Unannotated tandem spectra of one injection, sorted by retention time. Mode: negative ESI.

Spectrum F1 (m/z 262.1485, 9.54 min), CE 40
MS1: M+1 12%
strong (>30%): 75.0497 87.8820 124.0072 167.9462 186.7880 207.1468 219.9255 245.7961

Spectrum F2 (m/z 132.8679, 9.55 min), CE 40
strong (>30%): 132.8680
weak (<5%): 73.0250 96.9693 127.8473

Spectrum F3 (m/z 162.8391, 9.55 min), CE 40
strong (>30%): 118.9928 162.8391
medium (5-30%): 88.3158 92.0853

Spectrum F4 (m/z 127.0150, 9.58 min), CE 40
strong (>30%): 82.9892 92.0843 127.0150
medium (5-30%): 74.8782 82.9458 85.0406 115.8585

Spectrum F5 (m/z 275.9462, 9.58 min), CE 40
strong (>30%): 92.0857 180.9666
medium (5-30%): 92.0809 123.0500

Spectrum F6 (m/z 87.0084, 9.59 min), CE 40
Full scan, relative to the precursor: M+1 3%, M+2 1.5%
strong (>30%): 87.0084
medium (5-30%): 70.3539
weak (<5%): 60.2956 69.8710

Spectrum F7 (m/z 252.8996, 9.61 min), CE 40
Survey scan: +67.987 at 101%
strong (>30%): 80.9166 172.9431
medium (5-30%): 51.9744 92.0818 92.0866 182.9114

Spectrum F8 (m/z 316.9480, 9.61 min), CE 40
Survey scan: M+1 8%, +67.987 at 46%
strong (>30%): 112.9860
medium (5-30%): 249.0340

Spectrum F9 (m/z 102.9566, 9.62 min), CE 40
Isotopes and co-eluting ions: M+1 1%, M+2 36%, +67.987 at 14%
strong (>30%): 59.0133
medium (5-30%): 61.9877 74.9612

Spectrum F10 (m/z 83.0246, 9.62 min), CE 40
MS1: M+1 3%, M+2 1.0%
strong (>30%): 83.0246
weak (<5%): 68.0008

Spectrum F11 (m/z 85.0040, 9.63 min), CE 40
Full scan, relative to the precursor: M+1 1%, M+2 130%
strong (>30%): 85.0039
weak (<5%): 57.9927

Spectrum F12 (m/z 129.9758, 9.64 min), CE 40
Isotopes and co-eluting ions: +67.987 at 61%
strong (>30%): 61.9878
medium (5-30%): 92.0845
weak (<5%): 91.0412

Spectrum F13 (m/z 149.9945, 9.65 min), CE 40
strong (>30%): 82.9537 92.0850 92.9283 106.0662 121.9754 122.1464 131.9216

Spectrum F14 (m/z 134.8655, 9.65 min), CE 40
strong (>30%): 134.8656
weak (<5%): 62.9936

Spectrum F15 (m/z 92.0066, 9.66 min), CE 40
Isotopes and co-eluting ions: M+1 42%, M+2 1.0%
strong (>30%): 65.0139

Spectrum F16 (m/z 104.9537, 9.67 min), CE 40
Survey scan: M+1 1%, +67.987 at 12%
strong (>30%): 52.7262 52.8310 55.0741 92.0857

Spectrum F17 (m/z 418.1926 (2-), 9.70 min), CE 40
strong (>30%): 64.1162 85.0291 113.0243 120.2406 129.9984 202.1946 295.9690

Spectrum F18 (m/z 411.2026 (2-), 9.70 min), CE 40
strong (>30%): 75.0086 80.0466 85.0291 96.9233 146.0160 268.1426 531.1885 782.0450 784.9154 820.4899

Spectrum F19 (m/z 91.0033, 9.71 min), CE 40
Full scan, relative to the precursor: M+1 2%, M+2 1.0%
strong (>30%): 51.1332 54.9491 67.4082 87.4500

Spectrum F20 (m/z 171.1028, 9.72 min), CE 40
strong (>30%): 76.9571 126.8814 171.1030
medium (5-30%): 68.9953 102.9566 127.0766

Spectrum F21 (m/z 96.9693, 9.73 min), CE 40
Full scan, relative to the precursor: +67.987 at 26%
strong (>30%): 78.9585
medium (5-30%): 96.9694

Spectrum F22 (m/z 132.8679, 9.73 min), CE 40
strong (>30%): 132.8680
weak (<5%): 91.0300 96.9694 122.8177

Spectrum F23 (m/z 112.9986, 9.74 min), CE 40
strong (>30%): 68.9952

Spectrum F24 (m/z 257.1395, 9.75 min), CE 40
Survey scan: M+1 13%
strong (>30%): 52.0690 87.0087 168.9028 177.0545 257.1392

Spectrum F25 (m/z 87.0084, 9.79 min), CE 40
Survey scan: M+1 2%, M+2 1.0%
strong (>30%): 87.0084
medium (5-30%): 53.5749 53.6550 53.8014 80.1023

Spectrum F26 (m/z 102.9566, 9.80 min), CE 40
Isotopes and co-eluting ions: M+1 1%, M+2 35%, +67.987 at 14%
strong (>30%): 59.0132 74.9613
medium (5-30%): 75.0080 87.9253 92.0841 99.8971

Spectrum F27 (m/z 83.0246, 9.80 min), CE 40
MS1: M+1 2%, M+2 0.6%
strong (>30%): 83.0247
weak (<5%): 58.8882 66.9585 68.0008

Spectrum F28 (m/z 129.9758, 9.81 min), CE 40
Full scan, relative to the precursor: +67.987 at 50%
strong (>30%): 61.9877
weak (<5%): 60.9764 65.0139 87.8752 103.0308

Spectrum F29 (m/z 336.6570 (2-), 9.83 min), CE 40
strong (>30%): 65.6719 71.7384 75.0077 78.1752 81.2876 92.0836 140.7192 366.8779 393.8879 498.2912

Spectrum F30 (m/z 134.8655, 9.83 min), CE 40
strong (>30%): 134.8656
weak (<5%): 65.0139 96.9694

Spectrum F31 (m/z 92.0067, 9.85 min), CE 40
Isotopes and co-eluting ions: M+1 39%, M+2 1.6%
strong (>30%): 65.0139

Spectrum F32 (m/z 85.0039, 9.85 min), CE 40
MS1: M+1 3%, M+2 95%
strong (>30%): 85.0039
weak (<5%): 57.9927

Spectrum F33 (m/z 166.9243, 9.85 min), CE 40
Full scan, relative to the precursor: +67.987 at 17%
strong (>30%): 110.9346 138.9294
medium (5-30%): 53.6818 66.3523 68.0729 160.5893

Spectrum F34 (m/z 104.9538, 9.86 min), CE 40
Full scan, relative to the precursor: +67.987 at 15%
strong (>30%): 71.8909 75.0798 92.0820

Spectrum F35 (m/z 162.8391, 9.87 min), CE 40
strong (>30%): 118.9930 121.0519 162.8390
medium (5-30%): 119.8804

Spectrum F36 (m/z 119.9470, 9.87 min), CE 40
strong (>30%): 61.9877
medium (5-30%): 65.0139 92.0836

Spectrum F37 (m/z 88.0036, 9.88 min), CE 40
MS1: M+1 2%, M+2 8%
strong (>30%): 60.9924 88.0037
medium (5-30%): 61.2714 76.3166

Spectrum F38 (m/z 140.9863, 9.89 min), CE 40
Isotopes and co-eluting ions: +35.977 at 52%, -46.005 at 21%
strong (>30%): 97.0597
medium (5-30%): 60.6290 61.4620 83.0250 124.1789 127.6219 132.2373

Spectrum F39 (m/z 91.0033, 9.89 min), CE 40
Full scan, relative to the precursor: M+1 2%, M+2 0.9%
strong (>30%): 53.7662 56.1003 57.2397 57.4584 65.0137 71.7747

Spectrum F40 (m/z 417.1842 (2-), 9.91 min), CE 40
strong (>30%): 85.0291 113.0243
medium (5-30%): 59.0134 71.0134 92.0853 211.6229 312.8394 428.8165 659.3441 730.8152

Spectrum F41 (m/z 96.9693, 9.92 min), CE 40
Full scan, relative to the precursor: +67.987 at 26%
strong (>30%): 78.9585
medium (5-30%): 96.9694

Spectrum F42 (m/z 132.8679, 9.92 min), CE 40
strong (>30%): 132.8682
weak (<5%): 65.0140 92.0854 96.9695

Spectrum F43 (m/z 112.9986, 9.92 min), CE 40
strong (>30%): 68.9952
weak (<5%): 84.9905

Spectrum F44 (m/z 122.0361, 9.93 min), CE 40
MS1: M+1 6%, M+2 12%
strong (>30%): 61.9877 92.0834 95.0249 122.0356
medium (5-30%): 94.9803

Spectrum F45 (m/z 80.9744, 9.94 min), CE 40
strong (>30%): 52.9054 56.9080

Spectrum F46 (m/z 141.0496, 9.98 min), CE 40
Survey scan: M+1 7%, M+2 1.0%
strong (>30%): 97.0596
medium (5-30%): 141.0496
weak (<5%): 96.0532

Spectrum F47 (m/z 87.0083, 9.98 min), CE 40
strong (>30%): 87.0084
medium (5-30%): 51.9815 58.4162 77.3775 78.2349 83.3922

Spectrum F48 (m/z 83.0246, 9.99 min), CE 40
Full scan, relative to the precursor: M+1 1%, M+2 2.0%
strong (>30%): 83.0247
weak (<5%): 68.0008

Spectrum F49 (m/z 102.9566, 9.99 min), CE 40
strong (>30%): 59.0134 92.0858
medium (5-30%): 75.0088

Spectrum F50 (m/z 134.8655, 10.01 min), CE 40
strong (>30%): 134.8656
weak (<5%): 92.0254 92.0840

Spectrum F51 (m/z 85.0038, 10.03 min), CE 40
strong (>30%): 85.0039
medium (5-30%): 57.9927

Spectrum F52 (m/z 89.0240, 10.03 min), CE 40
strong (>30%): 60.9924 89.0241
medium (5-30%): 59.0132

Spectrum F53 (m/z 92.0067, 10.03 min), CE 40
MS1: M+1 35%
strong (>30%): 65.0139
weak (<5%): 50.0027

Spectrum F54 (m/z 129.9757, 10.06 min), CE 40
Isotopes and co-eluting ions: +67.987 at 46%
strong (>30%): 61.9878
medium (5-30%): 65.0139 92.0832
weak (<5%): 89.0139 103.0295

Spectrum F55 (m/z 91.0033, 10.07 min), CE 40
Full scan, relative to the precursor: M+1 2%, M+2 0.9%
strong (>30%): 59.4636 65.0140 84.7158

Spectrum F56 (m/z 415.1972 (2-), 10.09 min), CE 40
strong (>30%): 71.0135 72.9925 77.5511 85.0291 113.0249 163.1124 245.4178 249.1499 285.5286 428.4499

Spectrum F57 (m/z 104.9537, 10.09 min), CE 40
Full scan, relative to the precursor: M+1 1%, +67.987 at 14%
strong (>30%): 51.2635 52.9288 57.7007 62.1910 68.3658 69.8327

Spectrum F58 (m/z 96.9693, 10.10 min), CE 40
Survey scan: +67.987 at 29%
strong (>30%): 78.9585
medium (5-30%): 96.9691

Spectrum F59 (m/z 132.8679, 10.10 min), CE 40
strong (>30%): 132.8680
weak (<5%): 65.0137 91.0300 92.0840 96.9695 116.0800

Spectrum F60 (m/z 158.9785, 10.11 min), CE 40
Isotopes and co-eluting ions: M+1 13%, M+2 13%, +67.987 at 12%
strong (>30%): 102.9885 130.9840
medium (5-30%): 103.9889
weak (<5%): 113.0974 122.0682

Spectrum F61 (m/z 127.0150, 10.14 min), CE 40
strong (>30%): 73.0252 82.9458 82.9894 85.0402

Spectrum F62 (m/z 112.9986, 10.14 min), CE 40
strong (>30%): 68.9952

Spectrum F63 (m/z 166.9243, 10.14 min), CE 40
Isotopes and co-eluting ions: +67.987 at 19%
strong (>30%): 110.9345 138.9297
medium (5-30%): 82.0408 92.0837

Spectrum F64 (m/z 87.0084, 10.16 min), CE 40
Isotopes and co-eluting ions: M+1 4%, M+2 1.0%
strong (>30%): 87.0084
medium (5-30%): 83.7338
weak (<5%): 61.2064

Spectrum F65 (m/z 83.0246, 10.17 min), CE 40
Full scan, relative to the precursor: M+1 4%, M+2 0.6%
strong (>30%): 83.0247
weak (<5%): 66.9585 68.0009

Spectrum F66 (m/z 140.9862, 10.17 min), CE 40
strong (>30%): 97.0596
medium (5-30%): 83.0250
weak (<5%): 54.9297 72.9928

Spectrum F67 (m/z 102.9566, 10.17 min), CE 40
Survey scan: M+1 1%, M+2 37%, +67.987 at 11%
strong (>30%): 59.0132 74.9613
medium (5-30%): 51.3917 53.9824 59.7451 60.1027 62.4181 72.1581 84.5401 84.6326

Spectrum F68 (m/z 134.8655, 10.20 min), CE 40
strong (>30%): 134.8656
medium (5-30%): 92.0854
weak (<5%): 65.0139 82.1105 92.0250 95.0605

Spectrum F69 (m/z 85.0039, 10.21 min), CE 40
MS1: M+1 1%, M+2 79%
strong (>30%): 85.0039
weak (<5%): 52.0623 57.9925 63.0295

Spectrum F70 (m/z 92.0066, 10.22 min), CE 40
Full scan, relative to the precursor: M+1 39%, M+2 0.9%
strong (>30%): 65.0138

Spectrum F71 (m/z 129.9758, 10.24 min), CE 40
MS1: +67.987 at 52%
strong (>30%): 61.9878
medium (5-30%): 65.0139
weak (<5%): 89.0142 92.0824

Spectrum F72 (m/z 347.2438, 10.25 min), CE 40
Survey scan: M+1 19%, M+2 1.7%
strong (>30%): 347.2436
medium (5-30%): 79.9573 92.0828 99.0815 166.9996 171.1030 199.1346 201.1139 215.1296 329.2323

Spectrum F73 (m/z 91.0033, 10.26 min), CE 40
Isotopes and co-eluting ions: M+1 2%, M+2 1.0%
strong (>30%): 65.0139 70.5416

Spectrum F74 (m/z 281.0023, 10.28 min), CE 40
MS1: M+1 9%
strong (>30%): 181.0017 196.0252
medium (5-30%): 65.0718 135.0092 153.0203 160.9972

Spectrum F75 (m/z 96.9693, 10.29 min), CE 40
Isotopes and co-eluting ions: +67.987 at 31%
strong (>30%): 78.9585
medium (5-30%): 96.9691

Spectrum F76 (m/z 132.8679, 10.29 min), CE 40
strong (>30%): 132.8680
weak (<5%): 65.0139 78.9585 80.9767 96.9691

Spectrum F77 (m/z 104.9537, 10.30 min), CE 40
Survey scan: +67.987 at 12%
strong (>30%): 66.1450 76.9584 79.7182 92.0864

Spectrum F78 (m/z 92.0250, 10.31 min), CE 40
strong (>30%): 65.0139 92.0252

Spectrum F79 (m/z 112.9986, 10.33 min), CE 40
strong (>30%): 68.9952

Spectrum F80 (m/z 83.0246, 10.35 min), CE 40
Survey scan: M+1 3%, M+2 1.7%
strong (>30%): 83.0247
weak (<5%): 68.0008

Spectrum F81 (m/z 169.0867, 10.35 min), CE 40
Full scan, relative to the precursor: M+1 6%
strong (>30%): 92.0840
medium (5-30%): 59.8097 66.9565 75.6239 143.0949

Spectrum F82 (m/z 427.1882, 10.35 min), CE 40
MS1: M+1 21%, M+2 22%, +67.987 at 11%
strong (>30%): 54.0869 61.2341 69.3395 75.0085 97.1691 135.7086 143.4720 169.0861 268.5674 304.4239

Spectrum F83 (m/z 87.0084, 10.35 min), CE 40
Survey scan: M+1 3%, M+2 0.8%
strong (>30%): 87.0083
medium (5-30%): 63.6036

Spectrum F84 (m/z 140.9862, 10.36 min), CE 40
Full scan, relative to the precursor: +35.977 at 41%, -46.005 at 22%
strong (>30%): 92.0857 97.0595
medium (5-30%): 82.9537 92.0808 98.0248 134.9563

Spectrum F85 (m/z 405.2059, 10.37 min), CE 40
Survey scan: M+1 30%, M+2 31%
strong (>30%): 169.0873 195.1033 213.8813 223.8228

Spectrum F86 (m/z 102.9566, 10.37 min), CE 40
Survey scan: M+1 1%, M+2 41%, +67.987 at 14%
strong (>30%): 59.0131 74.9615
medium (5-30%): 64.0334 64.0851 92.0841

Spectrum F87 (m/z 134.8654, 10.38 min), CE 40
strong (>30%): 134.8656
weak (<5%): 63.9451 65.0139 91.0297 92.0831

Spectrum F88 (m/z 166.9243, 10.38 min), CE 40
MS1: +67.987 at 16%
strong (>30%): 110.9346 138.9297
medium (5-30%): 88.0189 92.0860

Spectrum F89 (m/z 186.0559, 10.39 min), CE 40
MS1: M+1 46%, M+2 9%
strong (>30%): 92.0814 92.0874 142.0665
medium (5-30%): 94.9156 186.0565

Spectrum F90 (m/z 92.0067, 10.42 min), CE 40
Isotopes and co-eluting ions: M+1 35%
strong (>30%): 65.0139

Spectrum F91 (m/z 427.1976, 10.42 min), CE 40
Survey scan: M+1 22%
strong (>30%): 75.0083 85.0293 427.1971
medium (5-30%): 74.0901 261.0086 320.2010 357.7266 365.0862

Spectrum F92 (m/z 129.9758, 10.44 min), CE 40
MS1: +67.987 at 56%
strong (>30%): 61.9878
weak (<5%): 65.0141 75.9756 92.0848 103.0309

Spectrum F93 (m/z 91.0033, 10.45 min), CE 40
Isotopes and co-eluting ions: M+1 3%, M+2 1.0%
strong (>30%): 50.8484 65.0139 81.9070 82.7052 84.7720

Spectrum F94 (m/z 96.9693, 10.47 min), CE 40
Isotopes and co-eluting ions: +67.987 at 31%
strong (>30%): 78.9585
medium (5-30%): 96.9694

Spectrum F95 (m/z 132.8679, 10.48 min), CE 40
strong (>30%): 132.8680
weak (<5%): 92.0849 96.9693 116.1107

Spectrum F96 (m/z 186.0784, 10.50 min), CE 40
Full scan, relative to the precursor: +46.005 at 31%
strong (>30%): 57.2684 57.9837 72.2001 73.8988 101.9418 146.4157 160.5619

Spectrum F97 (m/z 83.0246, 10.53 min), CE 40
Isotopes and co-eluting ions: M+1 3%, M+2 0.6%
strong (>30%): 83.0246
weak (<5%): 68.0009

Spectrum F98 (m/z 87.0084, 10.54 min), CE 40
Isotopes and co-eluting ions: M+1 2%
strong (>30%): 87.0082
medium (5-30%): 72.6720 74.9517

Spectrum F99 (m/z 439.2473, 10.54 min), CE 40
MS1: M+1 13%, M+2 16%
strong (>30%): 58.8082 70.6824 92.0845 94.9687 113.8090 114.5519 187.5983 242.3595

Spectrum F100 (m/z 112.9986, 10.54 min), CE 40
strong (>30%): 68.9952

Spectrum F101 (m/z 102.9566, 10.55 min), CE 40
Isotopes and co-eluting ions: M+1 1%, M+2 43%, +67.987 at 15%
strong (>30%): 59.0131 74.9615
medium (5-30%): 61.9877

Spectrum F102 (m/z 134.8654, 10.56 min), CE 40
strong (>30%): 134.8656
medium (5-30%): 92.0840
weak (<5%): 65.0141 107.0253

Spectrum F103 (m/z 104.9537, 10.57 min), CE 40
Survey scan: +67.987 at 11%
strong (>30%): 90.1715

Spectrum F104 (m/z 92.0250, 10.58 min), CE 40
strong (>30%): 65.0139 92.0252

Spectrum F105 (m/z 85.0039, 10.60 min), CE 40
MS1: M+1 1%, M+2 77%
strong (>30%): 85.0039
weak (<5%): 57.9927 59.8970

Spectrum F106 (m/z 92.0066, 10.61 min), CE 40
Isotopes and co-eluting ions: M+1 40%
strong (>30%): 65.0139
weak (<5%): 50.0027

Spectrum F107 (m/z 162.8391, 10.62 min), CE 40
strong (>30%): 118.9926 121.0518 162.8392
medium (5-30%): 68.9643 82.0408

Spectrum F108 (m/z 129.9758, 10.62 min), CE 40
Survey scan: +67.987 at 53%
strong (>30%): 61.9877
weak (<5%): 65.0138

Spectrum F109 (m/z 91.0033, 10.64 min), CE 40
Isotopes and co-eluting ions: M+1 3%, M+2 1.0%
strong (>30%): 64.6557 65.0139 89.0039

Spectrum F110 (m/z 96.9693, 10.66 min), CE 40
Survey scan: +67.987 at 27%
strong (>30%): 78.9585
medium (5-30%): 96.9691

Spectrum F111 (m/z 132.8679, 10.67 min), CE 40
strong (>30%): 132.8680
weak (<5%): 52.6050 72.8944 76.8195 96.9696

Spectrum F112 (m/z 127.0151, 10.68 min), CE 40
strong (>30%): 88.9711 92.0824

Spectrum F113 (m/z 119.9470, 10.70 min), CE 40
strong (>30%): 61.9877
weak (<5%): 68.9518 79.4354

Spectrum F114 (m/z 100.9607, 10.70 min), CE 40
strong (>30%): 100.9608
weak (<5%): 57.0340 73.0291 89.9043

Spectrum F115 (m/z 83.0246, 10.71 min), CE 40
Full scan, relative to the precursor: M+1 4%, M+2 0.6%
strong (>30%): 83.0246
weak (<5%): 68.0009

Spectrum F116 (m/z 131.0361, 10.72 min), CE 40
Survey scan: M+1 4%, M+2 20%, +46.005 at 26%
strong (>30%): 61.9879
medium (5-30%): 65.0140 131.0365

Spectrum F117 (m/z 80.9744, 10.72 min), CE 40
strong (>30%): 50.2589 54.5441 57.8649 69.8074 70.2013 76.0287

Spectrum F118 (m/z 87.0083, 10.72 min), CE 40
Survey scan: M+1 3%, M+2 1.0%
strong (>30%): 87.0084
medium (5-30%): 52.7379

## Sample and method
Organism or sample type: Canis lupus familiaris
Acquired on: Thermo Q Exactive Orbitrap
Preparation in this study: Serum (100 µL) precipitated with 8:1:1 acetonitrile:methanol:acetone, dried, reconstituted in 0.1% formic acid; reversed-phase C18-PFP UHPLC, Q Exactive Orbitrap, positive and negative ESI separate injections.
Material: serum
Sample: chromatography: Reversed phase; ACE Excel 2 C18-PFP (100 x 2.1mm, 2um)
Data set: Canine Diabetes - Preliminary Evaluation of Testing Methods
